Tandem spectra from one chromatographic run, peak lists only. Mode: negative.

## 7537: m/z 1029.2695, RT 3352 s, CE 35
mass  RA
985.1907  1000
969.3860  127
1011.5380  61
857.5197  59
449.5232  56
545.3517  36
683.3054  35
581.3391  26
985.8701  25
963.5388  22

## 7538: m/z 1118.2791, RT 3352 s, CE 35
mass  RA
1073.3474  1000
894.4587  345
695.3667  315
1015.8743  315
515.8578  306
684.3930  277
426.2832  263
570.0747  256
1067.9766  153
1029.8733  153

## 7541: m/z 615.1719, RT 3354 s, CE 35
mass  RA
427.2032  1000
469.1674  885
471.1652  342
509.2891  262
425.1631  239
307.1573  137
571.2240  123
513.1463  48
451.0967  46
553.0206  44

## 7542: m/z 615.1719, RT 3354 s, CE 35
mass  RA
428.2344  1000
470.2056  945
427.2678  472
472.1348  387
510.3188  384
469.1686  370
426.0896  224
471.2435  205
572.1668  194
425.1058  146

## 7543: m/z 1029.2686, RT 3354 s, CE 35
mass  RA
985.0631  1000
1011.5028  163
496.9759  68
865.4202  67
587.3356  65
895.4707  51
943.0908  41
545.5465  41
981.1896  38
851.2140  34

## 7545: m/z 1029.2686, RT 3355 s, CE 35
mass  RA
986.0602  1000
944.1635  55
832.6312  27
733.3020  24
1011.9908  23
546.3357  15
701.9167  15
971.0393  14
616.3295  11
906.3607  10

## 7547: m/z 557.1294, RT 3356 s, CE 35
mass  RA
513.0886  1000
471.0995  59
349.1729  37
469.2211  20
163.0767  20

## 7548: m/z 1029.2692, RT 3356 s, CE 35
mass  RA
985.2954  1000
565.5286  298
954.0366  229
984.6445  162
775.3181  151
822.4515  113
987.3267  78
544.8192  41

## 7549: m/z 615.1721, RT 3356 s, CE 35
mass  RA
428.1978  1000
470.1953  929
472.1071  505
427.2767  459
510.3519  453
469.3015  429
426.2534  294
471.0225  158
572.1647  138
425.1322  133

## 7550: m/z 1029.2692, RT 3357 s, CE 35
mass  RA
986.1782  1000
985.5413  216
944.1985  44
836.4901  26
617.0497  15
933.9744  14
997.8794  14
911.4724  14
525.1484  12
1011.7725  11

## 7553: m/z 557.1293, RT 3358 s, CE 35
mass  RA
513.0449  1000
471.1473  55
349.2698  43
469.1663  25
163.0232  24

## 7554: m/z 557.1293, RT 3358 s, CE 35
mass  RA
513.1144  1000
471.0938  35
349.1769  29
163.0756  13

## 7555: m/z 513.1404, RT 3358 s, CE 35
mass  RA
349.1065  1000
163.0052  611
469.2250  559
325.1791  51
187.0793  29
409.2317  20
229.0688  11

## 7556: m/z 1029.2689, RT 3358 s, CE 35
mass  RA
986.2594  1000
985.5750  304
942.1473  67
740.4032  45
617.2021  42
811.5149  38
984.5557  38
849.4497  28
445.4714  20
719.6631  20

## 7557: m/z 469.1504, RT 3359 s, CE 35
mass  RA
349.2047  1000
145.0123  544
163.0664  408
187.0821  145
409.1819  94
142.9846  35
289.0826  34
427.2171  30
325.1061  25
229.1108  18

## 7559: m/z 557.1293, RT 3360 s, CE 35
mass  RA
513.0497  1000
349.1982  46
471.1851  44
163.0290  21
469.2928  20

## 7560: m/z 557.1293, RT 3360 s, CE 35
mass  RA
513.0263  1000
471.1553  29
349.1945  24
469.3585  14
163.1215  11

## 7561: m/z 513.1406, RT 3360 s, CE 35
mass  RA
349.1698  1000
469.2596  680
163.0138  618
325.1031  74
409.1669  32
187.0774  24
307.1578  13

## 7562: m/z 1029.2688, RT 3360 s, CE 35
mass  RA
987.1244  1000
585.8566  78
945.1062  44
873.1554  40
855.2926  38
999.2715  32
692.3960  31
563.0869  31
866.6548  30
838.2288  28

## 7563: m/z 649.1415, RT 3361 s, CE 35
mass  RA
605.1898  1000
487.2971  251
631.1073  235
562.8818  101
621.3776  91
587.2413  79
617.2162  72
604.1611  65
588.3912  62
481.3122  58

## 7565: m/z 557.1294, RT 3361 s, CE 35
mass  RA
513.0596  1000
471.1813  35
349.1746  21
469.2732  14

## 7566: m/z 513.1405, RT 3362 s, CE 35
mass  RA
349.1124  1000
163.0277  665
469.1352  643
325.1038  44
187.0318  40
409.3383  27
307.2563  10

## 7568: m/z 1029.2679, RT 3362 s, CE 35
mass  RA
987.2789  1000
855.3336  233
843.0094  142
1012.1370  122
969.8167  112
663.3687  89
586.0576  61
945.2561  59
709.4813  40
514.3785  39

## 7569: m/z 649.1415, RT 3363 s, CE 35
mass  RA
605.1911  1000
487.1970  118
604.5007  108
631.3421  104
562.9442  64
587.1619  61
588.0910  43
607.2099  42
617.2374  40
630.3577  40

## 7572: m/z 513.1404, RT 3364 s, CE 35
mass  RA
349.1892  1000
470.2497  913
162.9967  867
350.1127  857
164.1173  326
469.1675  299
187.0201  53
410.2983  45
325.1166  45
326.2172  28

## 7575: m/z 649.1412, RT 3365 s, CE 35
mass  RA
605.2625  1000
604.5901  169
487.2936  122
631.0767  86
481.3529  69
313.2054  41
621.4233  39
606.3003  38
587.3863  32
589.2934  26

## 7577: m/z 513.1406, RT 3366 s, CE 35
mass  RA
349.1586  1000
163.0294  910
350.1519  807
470.3147  669
469.2668  481
164.0068  246
325.1049  70
410.2570  51
492.2626  46
326.1830  36

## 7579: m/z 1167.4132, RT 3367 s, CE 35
mass  RA
1079.3252  1000
1006.8796  51
1148.8931  39
1123.1647  38
605.0851  29
955.6875  15
1135.8688  15
880.7566  11
1081.4382  11

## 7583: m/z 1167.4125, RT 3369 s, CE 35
mass  RA
1079.3853  1000
1122.7189  143
1078.7113  84
605.1884  39
1007.0027  37
1080.5671  32
587.3187  17
1021.0022  14
962.8132  13
1006.0608  12

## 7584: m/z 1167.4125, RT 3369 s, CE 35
mass  RA
1080.3994  1000
1079.7865  237
605.4338  103
1081.9431  68
1124.1348  51
1038.2273  48
995.9120  42
873.7487  37
942.3944  30
969.9545  28

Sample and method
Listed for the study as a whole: Petroselinum crispum, blank sample
Instrument: LTQ-FT (Thermo Fisher Scientific)
Sample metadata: cultivar: Paramount; organism: Petroselinum crispum; tissue: shoot; treatment: greenhouse grown, 15N labeled
Dataset: LC-MS analysis of parsley
Accession: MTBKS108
